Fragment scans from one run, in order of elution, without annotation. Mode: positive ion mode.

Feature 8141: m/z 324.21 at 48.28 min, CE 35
268.20 | 100,
212.09 | 6

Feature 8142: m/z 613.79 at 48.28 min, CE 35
604.57 | 100,
267.68 | 92,
468.79 | 89,
309.58 | 78,
427.12 | 76,
597.32 | 69,
567.97 | 61,
557.31 | 59,
453.08 | 57,
518.36 | 51,
595.44 | 43,
448.10 | 42,
337.23 | 41,
478.98 | 40,
498.97 | 37,
551.05 | 30,
560.08 | 29,
415.33 | 29,
338.45 | 29,
479.74 | 24,
596.40 | 19

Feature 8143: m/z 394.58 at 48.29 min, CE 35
376.19 | 100,
359.46 | 60,
350.15 | 57,
377.37 | 39,
337.11 | 19,
226.13 | 19,
363.25 | 18,
219.19 | 15,
355.91 | 14,
306.93 | 13,
158.83 | 12,
305.42 | 11,
345.01 | 10,
253.03 | 9,
267.24 | 9,
257.26 | 7,
308.93 | 5

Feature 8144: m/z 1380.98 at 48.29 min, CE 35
948.27 | 100,
871.49 | 60

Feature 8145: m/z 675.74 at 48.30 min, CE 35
634.60 | 100,
657.14 | 72,
614.98 | 45,
515.00 | 39,
313.56 | 36,
666.54 | 36,
641.65 | 27,
284.96 | 24,
631.06 | 23,
622.68 | 11

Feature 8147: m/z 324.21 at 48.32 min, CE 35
268.21 | 100

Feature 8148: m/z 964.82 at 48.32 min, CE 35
964.54 | 100

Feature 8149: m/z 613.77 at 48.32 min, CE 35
327.39 | 100,
463.94 | 60

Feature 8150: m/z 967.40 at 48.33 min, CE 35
782.96 | 100,
625.37 | 79,
791.72 | 39,
487.82 | 25

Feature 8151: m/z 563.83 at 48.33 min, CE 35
500.31 | 100,
339.24 | 67,
255.24 | 37

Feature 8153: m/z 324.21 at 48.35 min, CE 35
268.14 | 100

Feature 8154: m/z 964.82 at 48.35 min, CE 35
812.85 | 100,
964.65 | 40

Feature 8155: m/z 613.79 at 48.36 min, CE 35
258.95 | 100,
596.07 | 72,
473.26 | 40,
223.12 | 37,
308.74 | 31,
439.08 | 23

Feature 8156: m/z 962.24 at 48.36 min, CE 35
863.95 | 100,
875.40 | 89,
922.23 | 68,
705.06 | 50

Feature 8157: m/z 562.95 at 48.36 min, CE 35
503.63 | 100,
509.04 | 73,
536.07 | 70,
474.07 | 66,
402.94 | 61,
445.32 | 56,
562.78 | 44,
544.18 | 34,
479.06 | 31,
546.24 | 29,
520.73 | 24,
488.27 | 22,
527.20 | 22

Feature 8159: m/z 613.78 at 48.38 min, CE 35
450.23 | 100,
480.88 | 50,
594.84 | 46,
251.35 | 33,
290.94 | 31,
549.42 | 21,
578.10 | 20,
415.11 | 9

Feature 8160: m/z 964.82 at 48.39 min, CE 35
936.30 | 100,
864.43 | 54,
937.78 | 53,
928.33 | 51,
804.59 | 35,
681.56 | 20,
947.38 | 16

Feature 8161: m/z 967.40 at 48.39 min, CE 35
609.82 | 100

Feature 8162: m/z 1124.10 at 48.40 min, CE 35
1039.76 | 100

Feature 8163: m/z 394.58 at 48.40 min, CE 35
377.31 | 100,
271.39 | 40,
372.18 | 38,
346.10 | 34,
289.13 | 32,
352.64 | 28,
319.17 | 22,
183.13 | 20,
314.69 | 19,
138.89 | 13,
376.56 | 11,
337.14 | 10,
334.57 | 10,
344.70 | 10,
252.81 | 10,
388.25 | 10,
292.04 | 10,
359.21 | 7,
255.08 | 6,
348.47 | 6,
204.94 | 5,
137.10 | 5,
151.06 | 5,
351.82 | 3

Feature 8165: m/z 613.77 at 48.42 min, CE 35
596.13 | 100,
584.21 | 71,
605.11 | 52,
567.96 | 42,
596.99 | 32,
594.43 | 28,
282.10 | 27,
414.70 | 19,
284.58 | 19,
517.98 | 15

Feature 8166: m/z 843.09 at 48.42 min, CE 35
596.76 | 100,
824.77 | 80

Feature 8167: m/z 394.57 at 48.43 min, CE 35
337.47 | 100,
377.02 | 97,
341.31 | 31,
366.45 | 19,
375.78 | 18,
154.96 | 16,
348.99 | 13,
291.07 | 12,
237.37 | 12,
307.21 | 12,
156.26 | 12,
254.12 | 12,
282.95 | 7,
223.06 | 6,
377.66 | 6

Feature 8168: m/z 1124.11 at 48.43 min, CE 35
891.96 | 100,
837.16 | 64,
483.91 | 42,
469.81 | 26

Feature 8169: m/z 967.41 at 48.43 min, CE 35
294.48 | 100,
549.70 | 94,
921.71 | 62,
388.17 | 46

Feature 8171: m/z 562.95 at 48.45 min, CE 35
423.15 | 100,
415.17 | 43,
516.34 | 41,
364.38 | 23,
325.24 | 21,
486.51 | 19,
528.43 | 16,
526.20 | 9

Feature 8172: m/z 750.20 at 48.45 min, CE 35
636.45 | 100,
731.84 | 52

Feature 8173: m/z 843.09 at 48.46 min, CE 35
263.53 | 100,
256.66 | 15

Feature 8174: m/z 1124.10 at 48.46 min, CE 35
519.70 | 100,
1010.73 | 94

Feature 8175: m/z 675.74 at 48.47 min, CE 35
638.99 | 100,
479.77 | 65,
587.06 | 48,
397.39 | 17

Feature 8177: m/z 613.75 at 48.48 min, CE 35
499.15 | 100,
594.77 | 88,
187.93 | 63,
465.71 | 37,
554.24 | 36,
223.62 | 30,
587.09 | 22

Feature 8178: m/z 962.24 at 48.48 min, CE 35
731.49 | 100,
442.88 | 50

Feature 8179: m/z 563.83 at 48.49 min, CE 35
497.25 | 100,
254.71 | 45,
499.10 | 42,
545.34 | 38,
517.00 | 29,
535.64 | 27,
457.40 | 22,
519.93 | 21,
489.40 | 21,
309.97 | 17,
434.75 | 17,
436.86 | 15,
334.35 | 12,
543.54 | 12,
233.22 | 10,
416.19 | 7

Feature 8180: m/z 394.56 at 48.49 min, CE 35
377.17 | 100,
236.98 | 80,
376.33 | 72,
374.34 | 30,
353.17 | 20,
358.89 | 18,
345.02 | 14,
312.58 | 14,
349.57 | 13,
282.43 | 12,
350.47 | 11,
217.17 | 10,
394.87 | 9,
201.18 | 9,
362.65 | 7,
121.18 | 7,
340.45 | 7,
337.16 | 7,
115.11 | 6,
254.10 | 6,
131.14 | 6,
271.09 | 5,
321.25 | 4

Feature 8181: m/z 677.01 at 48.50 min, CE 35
659.34 | 100,
534.18 | 96,
668.58 | 67,
612.74 | 50,
467.10 | 41,
286.17 | 31,
203.53 | 31,
561.76 | 29,
460.40 | 27,
269.60 | 22,
658.02 | 16

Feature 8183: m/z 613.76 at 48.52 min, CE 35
557.05 | 100,
595.25 | 46,
577.96 | 33,
455.07 | 21

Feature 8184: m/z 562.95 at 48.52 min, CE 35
545.06 | 100,
293.17 | 58,
546.70 | 53,
468.59 | 49,
400.28 | 46,
456.68 | 41,
525.29 | 36,
517.93 | 29,
534.64 | 29,
401.92 | 21,
268.87 | 20,
431.85 | 18,
436.87 | 18,
516.33 | 15,
488.29 | 15,
554.57 | 12

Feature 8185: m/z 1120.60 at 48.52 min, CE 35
1061.49 | 100,
1030.09 | 28,
775.28 | 25,
419.84 | 23,
888.33 | 20,
829.92 | 17,
451.60 | 12,
778.72 | 11,
566.99 | 8

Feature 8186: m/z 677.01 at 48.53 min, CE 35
659.60 | 100,
618.14 | 77,
285.36 | 63,
658.95 | 47

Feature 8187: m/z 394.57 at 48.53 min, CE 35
377.02 | 100,
351.21 | 70,
165.37 | 66,
341.11 | 54,
345.02 | 48,
357.98 | 40,
348.85 | 35,
169.06 | 33,
333.22 | 31,
322.13 | 31,
374.26 | 31,
335.31 | 28,
376.07 | 26,
338.97 | 23,
125.08 | 20,
182.76 | 17,
156.94 | 16,
167.29 | 16,
265.41 | 15,
286.17 | 15,
151.08 | 15,
330.97 | 14,
313.24 | 14,
367.39 | 14,
293.38 | 13,
226.09 | 13,
349.55 | 12,
249.35 | 11

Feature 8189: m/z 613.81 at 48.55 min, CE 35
595.96 | 100,
301.75 | 94,
585.61 | 91,
439.17 | 88,
567.27 | 74,
466.72 | 74,
536.77 | 67,
515.76 | 61,
498.23 | 57,
386.22 | 57,
311.15 | 36

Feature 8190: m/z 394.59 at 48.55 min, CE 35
307.37 | 100,
377.16 | 61,
330.87 | 47,
376.33 | 38,
335.23 | 37,
315.46 | 30,
359.27 | 18,
137.09 | 12

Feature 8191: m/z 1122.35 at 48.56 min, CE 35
1122.24 | 100,
890.02 | 76,
878.28 | 69,
990.13 | 68,
970.26 | 50

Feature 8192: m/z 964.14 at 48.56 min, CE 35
964.40 | 100,
393.09 | 98,
481.86 | 91,
394.27 | 63

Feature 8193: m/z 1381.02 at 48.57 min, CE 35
724.39 | 100,
591.49 | 55,
1202.34 | 52,
1187.20 | 29

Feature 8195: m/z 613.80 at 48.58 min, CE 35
576.87 | 100,
385.57 | 62,
604.01 | 32,
528.44 | 21

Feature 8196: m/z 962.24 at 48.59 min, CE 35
962.18 | 100,
918.43 | 84,
939.70 | 34

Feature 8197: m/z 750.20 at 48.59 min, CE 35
740.58 | 100,
658.82 | 49,
625.01 | 37,
730.58 | 30,
638.63 | 15

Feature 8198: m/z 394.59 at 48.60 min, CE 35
377.03 | 100,
353.29 | 66,
293.02 | 50,
363.22 | 40,
289.23 | 39,
300.66 | 38,
278.17 | 32,
375.99 | 32,
253.28 | 29,
308.76 | 25,
350.49 | 22,
243.82 | 21,
394.34 | 19,
168.04 | 18,
377.90 | 17,
335.05 | 16,
323.18 | 15,
339.05 | 14,
235.98 | 13,
316.98 | 12,
291.31 | 10

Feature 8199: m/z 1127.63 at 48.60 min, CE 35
789.74 | 100,
1104.37 | 67

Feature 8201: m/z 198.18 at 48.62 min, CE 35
96.87 | 100,
121.05 | 68,
82.87 | 57,
106.89 | 57,
180.12 | 55,
156.84 | 53,
163.18 | 48,
80.67 | 47,
135.16 | 47,
128.01 | 44,
114.32 | 44,
94.82 | 42,
92.97 | 34,
68.95 | 29,
110.11 | 19,
198.11 | 17,
100.09 | 10,
73.68 | 10,
111.03 | 10,
186.31 | 9,
66.90 | 7,
119.12 | 7,
126.96 | 5,
85.75 | 5

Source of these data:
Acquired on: LTQ-FT (Thermo Fisher Scientific)
Sample: blank or medium control
Study: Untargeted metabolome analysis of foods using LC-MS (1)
